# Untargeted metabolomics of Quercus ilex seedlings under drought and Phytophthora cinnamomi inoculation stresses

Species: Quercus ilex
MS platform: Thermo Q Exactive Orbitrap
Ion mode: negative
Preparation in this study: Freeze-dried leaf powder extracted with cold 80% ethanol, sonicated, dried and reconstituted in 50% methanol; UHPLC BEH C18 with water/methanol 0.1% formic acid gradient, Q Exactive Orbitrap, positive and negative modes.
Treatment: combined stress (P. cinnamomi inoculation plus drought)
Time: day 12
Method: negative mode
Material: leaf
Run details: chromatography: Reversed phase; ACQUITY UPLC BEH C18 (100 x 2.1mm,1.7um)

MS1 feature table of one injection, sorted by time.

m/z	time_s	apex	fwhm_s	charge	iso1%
100.934	409	6.2e6	3	-	-
154.974	409	3.9e6	44	-	-
443.192	409	1.7e6	3	1	25
433.172	409	1.3e6	3	1	21
497.167	410	6.6e6	3	1	26
477.198	410	2.2e6	3	1	23
489.104	410	1.3e6	3	1	27
248.947	410	8.4e5	43	-	-
112.982	410	3.0e6	7	-	-
581.317	410	1.4e6	3	1	30
519.208	410	1.2e6	4	1	29
603.245	410	1.2e6	3	1	35
613.229	410	1.1e6	3	1	40
574.183	411	3.6e6	3	1	23
467.324	411	1.0e6	3	1	32
199.098	411	6.1e6	4	1	12
585.234	411	2.0e6	3	1	43
477.234	411	1.7e6	3	1	25
631.239	411	1.2e6	3	1	40
489.198	411	8.4e5	5	1	25
221.079	411	7.9e5	3	-	-
557.260	412	4.8e6	3	1	30
110.976	412	3.2e6	4	-	-
417.177	412	3.0e6	3	1	19
625.248	412	2.4e6	4	1	29
551.177	412	1.2e6	3	1	36
432.196	412	9.7e5	7	-	-
505.230	412	8.0e5	4	-	-
78.959	412	2.5e6	17	-	-
395.147	412	1.7e6	3	1	17
509.223	412	7.0e6	3	1	24
241.108	412	2.0e6	4	1	14
587.249	412	8.8e5	3	1	39
431.192	413	4.3e6	11	-	-
569.260	413	3.0e6	3	1	32
551.213	413	2.0e6	3	1	26
641.281	413	1.5e6	3	1	37
577.211	413	1.1e6	4	1	31
587.271	413	9.8e5	3	1	39
507.226	413	8.6e5	3	1	35
489.268	413	4.5e6	4	1	24
421.281	413	3.9e6	4	1	27
181.087	413	1.8e6	3	1	10
503.214	413	8.6e5	3	1	26
214.145	413	8.3e5	3	-	-
216.928	413	8.0e5	11	-	-
115.921	413	2.4e6	17	-	-
555.244	413	2.3e6	6	1	29
671.292	413	8.3e5	3	1	45
112.982	413	2.8e6	6	-	-
91.004	414	5.3e6	11	-	-
493.172	414	1.3e6	3	1	29
377.291	414	1.2e6	3	1	19
513.161	414	8.7e5	3	-	-
623.232	414	8.3e5	6	1	32
499.182	414	3.3e6	5	1	27
419.192	414	3.1e6	3	1	21
241.145	414	2.3e6	3	1	14
581.224	414	1.3e6	3	1	27
577.286	415	2.1e6	8	-	-
495.164	415	2.1e6	3	1	23
207.066	415	1.9e6	3	1	14
443.229	415	2.5e6	3	1	25
511.216	415	2.1e6	3	1	25
641.167	415	9.1e5	3	1	32
577.122	415	7.7e5	4	1	46
557.164	415	3.4e6	4	1	28
110.976	415	3.0e6	2	-	-
575.184	415	8.0e5	3	-	-
583.239	416	2.4e6	3	1	39
591.138	416	1.6e6	3	1	32
481.208	416	7.2e6	3	1	28
585.255	416	3.6e6	3	1	28
281.103	416	2.4e6	3	1	18
609.125	416	2.3e6	3	1	36
495.187	416	1.9e6	3	1	26
595.238	416	1.4e6	3	1	28
569.354	416	1.2e6	5	1	35
515.176	416	1.2e6	3	1	30
477.234	416	1.1e6	3	1	25
491.214	416	3.2e6	4	1	26
595.201	416	3.1e6	3	1	25
527.213	416	1.1e6	3	1	19
553.229	416	1.1e6	3	1	28
565.229	416	7.9e5	3	1	28
445.244	417	5.0e6	3	1	24
511.182	417	1.6e6	3	-	-
529.192	417	1.3e6	3	1	24
405.177	417	1.2e6	3	1	23
585.219	417	3.0e6	3	1	35
571.239	417	1.5e6	3	1	28
517.132	417	1.3e6	3	1	29
549.196	417	9.1e5	4	1	30
523.218	417	8.6e5	3	1	34
110.976	417	3.1e6	3	-	-
489.104	417	3.0e6	3	1	27
513.232	417	1.4e6	3	1	27
597.255	417	7.8e5	3	1	30
549.255	418	2.9e6	12	1	29
715.282	418	9.7e5	3	-	-
271.061	418	7.5e6	3	1	16
130.944	418	7.0e6	8	-	-
377.181	418	3.0e6	4	-	-
445.169	418	1.2e6	3	1	24
164.957	418	6.3e6	32	-	-
110.976	418	3.5e6	3	-	-
112.982	418	3.0e6	3	-	-
221.947	418	2.9e6	33	-	-
235.926	418	2.2e6	33	-	-
520.910	418	1.7e6	10	-	-
505.173	418	1.4e6	2	1	28
433.171	418	9.1e5	3	1	23
440.313	418	8.8e5	3	1	26
509.223	419	2.9e6	5	1	25
615.208	419	1.3e6	5	1	33
443.132	419	2.4e6	3	1	21
329.139	419	2.4e6	3	1	20
551.271	419	2.1e6	3	1	27
603.244	419	7.8e5	3	1	25
537.234	420	4.5e6	3	1	31
421.281	420	2.6e6	6	1	24
489.198	420	8.8e5	11	1	27
591.138	420	8.0e5	3	1	31
499.182	420	4.7e6	3	1	27
481.229	420	2.8e6	3	1	23
439.291	420	2.7e6	3	1	21
511.182	420	1.8e6	3	1	28
459.187	420	1.5e6	3	1	28
495.164	420	1.2e6	3	1	24
521.260	420	5.3e6	3	1	26
535.203	420	1.1e6	4	1	28
549.216	420	1.0e6	3	1	30
333.109	420	9.1e5	3	1	23
490.272	420	7.9e5	7	-	-
507.278	421	3.0e6	3	1	26
547.239	421	1.2e6	7	1	24
587.232	421	8.4e5	4	1	31
1017.658	421	2.5e6	3	1	50
939.642	421	2.5e6	3	1	55
1035.617	421	1.2e6	4	1	72
1001.642	421	1.2e6	3	1	49
567.266	421	9.8e5	4	-	-
567.244	422	3.3e6	3	1	32
575.196	422	3.2e6	3	1	31
495.187	422	8.7e5	3	-	-
479.192	422	7.4e6	3	1	27
461.203	422	1.9e6	3	1	25
567.338	422	1.2e6	7	-	-
547.180	422	9.0e5	3	1	40
445.208	422	4.1e6	3	1	24
250.964	422	9.4e5	45	-	-
91.004	423	5.5e6	6	-	-
110.976	423	2.9e6	3	-	-
637.342	423	1.1e6	3	1	35
581.260	423	9.6e5	3	1	42
201.113	423	3.8e6	3	1	13
513.197	423	3.4e6	3	1	28
569.354	423	2.7e6	3	1	28
809.302	423	1.7e6	3	1	49
627.190	423	1.6e6	3	1	29
507.187	423	1.0e6	3	1	28
509.242	424	1.6e6	3	1	29
110.976	424	3.4e6	1	-	-
112.982	424	2.6e6	4	-	-
251.090	424	2.5e6	3	1	16
433.208	424	1.1e6	4	1	23
215.010	424	5.7e6	190	-	-
653.151	424	4.0e6	3	1	38
112.982	424	3.3e6	9	-	-
319.077	424	1.1e6	3	1	12
637.248	425	3.1e6	3	1	35
419.192	425	1.6e6	3	1	23
667.237	425	1.4e6	3	1	34
767.144	425	9.0e5	3	1	42
435.224	425	1.0e6	3	1	29
473.202	425	1.0e6	4	1	27
531.114	425	3.1e6	3	1	33
429.176	425	2.3e6	10	1	23
495.150	425	1.5e6	3	1	25
487.218	425	1.1e6	5	1	24
475.219	425	9.9e5	8	1	27
617.260	425	9.8e5	3	1	34
289.106	425	3.4e6	3	1	15
110.976	425	3.2e6	2	-	-
549.159	425	1.6e6	3	1	34
387.082	425	1.0e6	3	-	-
335.111	426	4.3e6	3	1	16
365.100	426	2.7e6	3	1	15
357.093	426	1.5e6	3	-	-
381.116	426	1.1e6	3	1	20
741.334	426	7.9e5	3	1	47
623.140	426	4.9e6	3	1	34
441.192	426	2.1e6	4	1	29
571.180	426	1.7e6	4	1	28
509.179	426	1.4e6	4	1	27
605.154	426	1.3e6	3	1	38
224.137	426	1.3e6	3	-	-
445.244	427	2.3e6	3	1	29
737.133	427	1.2e6	3	1	41
513.232	427	1.2e6	3	1	26
387.070	427	8.6e5	3	-	-
497.166	427	2.9e6	3	1	27
491.193	427	9.1e5	3	1	28
273.077	427	3.2e6	3	1	18
583.166	427	2.4e6	3	1	32
559.219	427	1.2e6	3	1	30
705.276	427	8.5e5	3	1	52
545.185	428	5.3e6	3	1	26
431.192	428	1.9e6	4	1	26
595.276	428	1.1e6	3	-	-
507.187	428	9.3e5	3	-	-
643.166	428	2.2e6	3	1	38
597.255	428	2.0e6	3	1	34
529.169	428	1.4e6	3	1	28
467.169	428	7.9e5	3	-	-
130.944	429	7.2e6	8	-	-
243.160	429	2.0e6	3	1	15
405.176	429	1.4e6	3	1	24
619.260	429	1.3e6	4	1	36
452.167	429	1.2e6	3	1	22
473.164	429	9.1e5	3	-	-
593.130	429	5.2e6	3	1	35
501.198	429	1.5e6	4	1	31
669.260	429	1.3e6	3	1	33
463.255	429	2.0e6	3	1	29
567.135	429	1.8e6	3	1	24
613.286	430	2.7e6	3	1	36
655.282	430	2.1e6	3	1	32
511.218	430	1.8e6	6	1	30
477.234	430	1.5e6	6	1	28
537.197	430	1.2e6	4	1	27
197.963	430	8.6e5	33	-	-
455.213	430	8.2e5	3	1	25
112.982	430	2.8e6	7	-	-
195.066	430	1.5e6	3	1	14
567.338	430	5.5e6	3	1	32
299.186	430	1.7e6	3	1	20
236.096	430	1.4e6	3	1	13
543.208	431	7.4e6	3	1	28
611.195	431	2.8e6	3	1	26
635.326	431	2.0e6	3	1	35
91.004	431	5.3e6	1	-	-
573.219	431	3.6e6	3	1	26
110.976	431	3.4e6	6	-	-
809.302	431	1.5e6	3	1	57
523.239	431	1.9e6	3	1	31
627.266	431	1.7e6	8	1	36
455.171	431	8.8e5	3	-	-
232.944	432	1.6e6	31	-	-
201.113	432	1.5e6	3	-	-
537.218	432	8.8e5	3	1	23
419.229	432	8.5e5	3	-	-
187.134	432	2.9e6	3	1	13
445.208	432	1.7e6	6	-	-
543.185	432	1.1e6	5	1	28
559.200	432	5.0e6	4	1	25
589.250	433	5.1e6	5	1	30
112.981	433	3.1e6	4	-	-
483.224	433	1.1e6	3	1	28
481.171	433	3.1e6	5	1	26
657.237	433	1.4e6	6	1	35
503.214	433	1.1e6	3	1	27
496.209	433	7.9e5	6	-	-
535.203	433	7.5e6	3	1	26
91.004	433	5.1e6	4	-	-
269.139	433	2.3e6	3	1	15
603.190	433	1.7e6	3	1	30
130.944	434	7.6e6	2	-	-
441.138	434	6.2e6	3	1	20
223.134	434	3.3e6	3	1	17
795.287	434	1.9e6	3	1	46
575.232	434	9.7e5	3	1	32
545.224	434	3.3e6	3	1	31
481.208	434	1.5e6	3	1	29
110.976	435	3.4e6	3	-	-
643.166	435	1.3e6	3	1	36
613.211	435	9.7e5	3	1	31
525.234	435	2.6e6	3	1	31
520.910	435	2.5e6	14	1	11
195.066	435	1.6e6	3	1	14
78.959	435	2.1e6	14	-	-
531.114	435	1.2e6	4	1	33
505.229	435	9.2e5	3	1	23
539.249	435	9.0e5	3	-	-
475.218	435	7.8e5	3	1	22
629.186	436	5.9e6	3	1	35
611.271	436	3.2e6	3	1	39
521.224	436	3.1e6	3	1	29
441.191	436	2.3e6	3	1	27
505.172	436	1.9e6	3	1	29
533.260	436	9.7e5	4	1	28
589.212	436	8.4e5	3	1	27
615.265	436	1.2e6	3	1	39
487.197	436	8.7e5	3	1	32
617.222	436	8.5e5	3	1	32
407.301	436	2.9e6	3	1	23
595.239	436	2.2e6	3	1	34
423.072	436	1.1e6	3	1	29
248.971	436	8.2e5	2	-	-
545.200	437	6.7e6	3	1	23
499.182	437	4.8e6	3	1	24
483.200	437	3.6e6	3	1	26
579.175	437	3.3e6	3	-	-
549.234	437	1.9e6	3	1	42
510.219	437	9.7e5	3	-	-
497.166	437	8.8e5	3	1	33
91.004	437	5.5e6	4	-	-
565.159	437	1.5e6	3	-	-
635.326	437	1.4e6	3	1	33
613.188	437	1.3e6	3	1	27
565.249	437	1.9e6	3	1	30
593.130	437	5.3e6	3	1	34
521.202	437	4.3e6	3	1	27
580.177	437	1.2e6	4	1	33
639.136	437	8.1e5	3	1	34
629.207	438	1.6e6	3	1	26
491.284	438	4.3e6	5	1	28
423.296	438	3.9e6	3	1	24
481.223	438	1.9e6	4	1	32
267.124	438	9.6e5	3	-	-
255.160	438	8.5e5	3	-	-
112.982	438	3.0e6	10	-	-
254.926	438	1.0e6	17	-	-
573.255	438	8.7e5	4	-	-
483.185	439	3.8e6	3	1	27
415.197	439	3.2e6	3	1	26
445.244	439	1.2e6	4	1	24
553.229	439	1.0e6	3	1	26
101.934	439	1.9e6	24	-	-
515.213	439	9.8e5	4	1	33
110.976	439	3.5e6	8	-	-
651.135	439	1.5e6	3	1	39
115.921	440	2.7e6	18	-	-
78.959	440	2.0e6	6	-	-
266.919	440	1.0e6	17	-	-
257.082	440	4.8e6	3	1	15
371.074	440	4.3e6	3	1	21
489.268	440	3.0e6	3	1	27
373.150	440	2.4e6	3	1	18
421.281	440	2.3e6	3	1	27
561.291	440	1.1e6	4	1	26
623.140	441	1.2e6	3	1	38
695.201	441	8.4e5	3	1	41
693.250	441	1.8e6	3	1	31
212.911	441	1.5e6	38	-	-
441.138	441	9.4e5	3	1	24
663.263	441	6.2e6	3	1	37
731.251	441	1.2e6	3	1	40
496.209	441	8.2e5	3	1	21
593.154	442	6.6e6	3	1	36
611.270	442	2.2e6	3	1	41
573.186	442	1.2e6	3	-	-
167.108	442	1.0e6	3	-	-
339.093	442	9.2e5	3	-	-
551.270	442	8.7e5	7	1	33
579.138	442	3.4e6	3	1	28
643.183	442	3.2e6	4	1	33
969.419	442	2.6e6	3	1	48
524.198	442	2.2e6	3	1	27
462.206	442	9.4e5	3	-	-
505.208	442	5.5e6	3	1	31
91.004	442	5.3e6	9	-	-
113.025	442	1.3e6	2	-	-
126.804	442	9.1e5	3	-	-
216.013	442	8.2e5	5	-	-
535.219	443	2.5e6	3	1	34
475.289	443	1.1e6	3	1	37
405.285	443	3.3e6	4	1	22
407.301	443	2.8e6	3	1	18
243.160	443	2.0e6	5	1	13
629.187	443	1.8e6	3	1	43
473.273	443	1.5e6	3	1	27
627.298	443	1.1e6	5	1	34
523.218	443	1.9e6	5	1	32
89.024	443	1.7e6	141	-	-
185.118	444	2.1e6	3	1	13
481.186	444	1.1e6	3	1	25
597.292	444	6.7e6	3	1	33
445.207	444	3.0e6	4	1	23
577.160	444	1.3e6	3	1	33
665.279	444	8.5e5	3	1	40
543.184	444	1.6e6	3	1	24
110.976	445	3.2e6	3	-	-
520.910	445	2.4e6	3	1	9
567.338	445	2.4e6	6	-	-
621.216	445	2.1e6	3	1	31
535.276	445	1.6e6	3	1	30
469.229	445	1.6e6	3	1	21
489.234	445	1.5e6	4	-	-
223.097	445	1.5e6	3	1	16
635.326	445	1.4e6	4	1	34
599.213	445	1.5e6	3	1	38
527.249	445	1.4e6	3	1	26
535.202	445	1.1e6	6	1	23
233.085	446	1.1e6	2	-	-
248.965	446	9.3e5	2	-	-
378.918	446	7.8e5	21	-	-
613.286	446	3.7e6	3	1	42
579.140	446	2.9e6	3	-	-
969.418	447	2.4e6	2	1	40
